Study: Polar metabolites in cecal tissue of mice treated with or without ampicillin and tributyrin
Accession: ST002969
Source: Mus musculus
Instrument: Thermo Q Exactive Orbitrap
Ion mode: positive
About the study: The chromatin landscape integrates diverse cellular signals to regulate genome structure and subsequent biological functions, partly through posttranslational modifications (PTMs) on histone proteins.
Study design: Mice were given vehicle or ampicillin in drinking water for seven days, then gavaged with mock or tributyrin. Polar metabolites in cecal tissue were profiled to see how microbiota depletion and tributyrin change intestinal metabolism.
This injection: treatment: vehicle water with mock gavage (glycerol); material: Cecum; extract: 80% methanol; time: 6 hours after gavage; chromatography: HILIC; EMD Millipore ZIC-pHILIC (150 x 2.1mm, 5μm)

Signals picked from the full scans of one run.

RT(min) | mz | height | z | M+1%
4.27 | 221.897 | 7.1e4 | - | -
4.27 | 277.199 | 6.4e4 | - | -
4.27 | 219.899 | 6.0e4 | - | -
4.27 | 372.750 | 5.5e4 | - | -
4.27 | 152.948 | 5.4e4 | - | -
4.27 | 121.966 | 5.0e4 | - | -
4.27 | 132.965 | 4.6e4 | - | -
4.27 | 370.752 | 3.9e4 | - | -
4.27 | 310.830 | 3.9e4 | - | -
4.27 | 147.977 | 3.9e4 | - | -
4.27 | 419.772 | 3.6e4 | - | -
4.27 | 680.576 | 4.4e5 | 1 | 13
4.27 | 589.645 | 3.8e5 | 1 | 10
4.27 | 771.506 | 2.4e5 | - | -
4.27 | 773.504 | 2.4e5 | 1 | 19
4.27 | 597.638 | 2.0e5 | - | -
4.27 | 678.577 | 1.5e5 | - | -
4.27 | 860.535 | 1.5e5 | - | -
4.27 | 461.683 | 8.4e4 | - | -
4.27 | 463.681 | 7.6e4 | - | -
4.27 | 690.563 | 6.9e4 | - | -
4.27 | 864.435 | 6.8e4 | - | -
4.27 | 655.565 | 6.6e4 | - | -
4.27 | 688.568 | 5.2e4 | - | -
4.27 | 599.636 | 4.7e4 | - | -
4.27 | 777.502 | 4.1e4 | - | -
4.30 | 72.999 | 1.3e5 | - | -
4.30 | 374.749 | 4.0e4 | - | -
4.30 | 457.331 | 2.4e5 | 1 | 37
4.30 | 769.508 | 1.7e5 | 1 | 13
4.30 | 862.437 | 1.0e5 | - | -
4.30 | 860.439 | 1.0e5 | - | -
4.30 | 858.440 | 4.9e4 | - | -
4.30 | 767.510 | 4.3e4 | - | -
4.30 | 552.613 | 3.6e4 | - | -
4.33 | 184.060 | 3.2e5 | 1 | 8
4.33 | 130.966 | 1.1e5 | - | -
4.33 | 190.053 | 7.2e4 | - | -
4.34 | 863.563 | 2.4e5 | - | -
4.34 | 861.546 | 1.7e5 | 1 | 54
4.36 | 104.045 | 3.7e4 | - | -
4.37 | 589.519 | 6.4e4 | - | -
4.37 | 475.361 | 6.3e4 | - | -
4.37 | 856.580 | 4.7e4 | - | -
4.39 | 208.027 | 4.3e4 | - | -
4.39 | 165.076 | 3.3e4 | - | -
4.40 | 604.537 | 3.5e5 | - | -
4.40 | 852.558 | 3.5e5 | 1 | 53
4.40 | 854.573 | 2.9e5 | - | -
4.40 | 491.299 | 6.0e4 | - | -
4.40 | 858.522 | 4.7e4 | - | -
4.42 | 190.144 | 1.8e5 | - | -
4.42 | 74.071 | 1.0e5 | - | -
4.42 | 60.056 | 6.6e4 | - | -
4.42 | 248.149 | 4.8e4 | - | -
4.42 | 242.012 | 4.2e4 | - | -
4.43 | 864.567 | 1.3e5 | 1 | 58
4.43 | 850.544 | 3.9e4 | - | -
4.43 | 537.535 | 3.4e4 | - | -
4.43 | 586.273 | 3.3e4 | - | -
4.45 | 227.175 | 5.7e4 | - | -
4.46 | 835.532 | 2.7e5 | - | -
4.46 | 842.582 | 6.9e4 | - | -
4.46 | 454.389 | 5.4e4 | 1 | 36
4.46 | 720.575 | 5.4e4 | - | -
4.46 | 591.534 | 4.0e4 | 1 | 46
4.46 | 607.556 | 3.2e4 | - | -
4.48 | 234.134 | 1.4e5 | - | -
4.48 | 204.105 | 3.7e4 | - | -
4.48 | 276.127 | 3.7e4 | - | -
4.49 | 855.577 | 1.4e5 | - | -
4.49 | 721.584 | 1.4e5 | - | -
4.49 | 573.487 | 6.6e4 | 1 | 41
4.49 | 809.517 | 5.3e4 | - | -
4.51 | 208.154 | 7.2e4 | - | -
4.51 | 272.222 | 6.4e4 | - | -
4.51 | 108.081 | 4.6e4 | - | -
4.54 | 122.096 | 6.0e4 | - | -
4.54 | 332.185 | 5.9e4 | - | -
4.55 | 810.528 | 1.1e5 | 1 | 51
4.55 | 549.487 | 8.8e4 | 1 | 45
4.58 | 64.016 | 2.6e5 | - | -
4.58 | 398.241 | 5.9e4 | - | -
4.58 | 94.065 | 5.0e4 | - | -
4.58 | 254.211 | 4.0e4 | - | -
4.58 | 277.164 | 3.8e4 | - | -
4.58 | 217.105 | 3.5e4 | - | -
4.58 | 85.076 | 3.4e4 | - | -
4.58 | 786.528 | 9.6e4 | 1 | 46
4.58 | 585.270 | 9.0e4 | - | -
4.58 | 844.605 | 6.0e4 | 1 | 53
4.58 | 565.566 | 4.6e4 | - | -
4.58 | 784.513 | 3.9e4 | - | -
4.58 | 826.544 | 3.4e4 | - | -
4.61 | 125.107 | 4.5e4 | - | -
4.61 | 258.116 | 3.5e4 | - | -
4.61 | 834.527 | 6.2e4 | - | -
4.61 | 526.431 | 3.5e4 | - | -
4.64 | 178.107 | 5.4e4 | - | -
4.64 | 722.588 | 6.5e4 | - | -
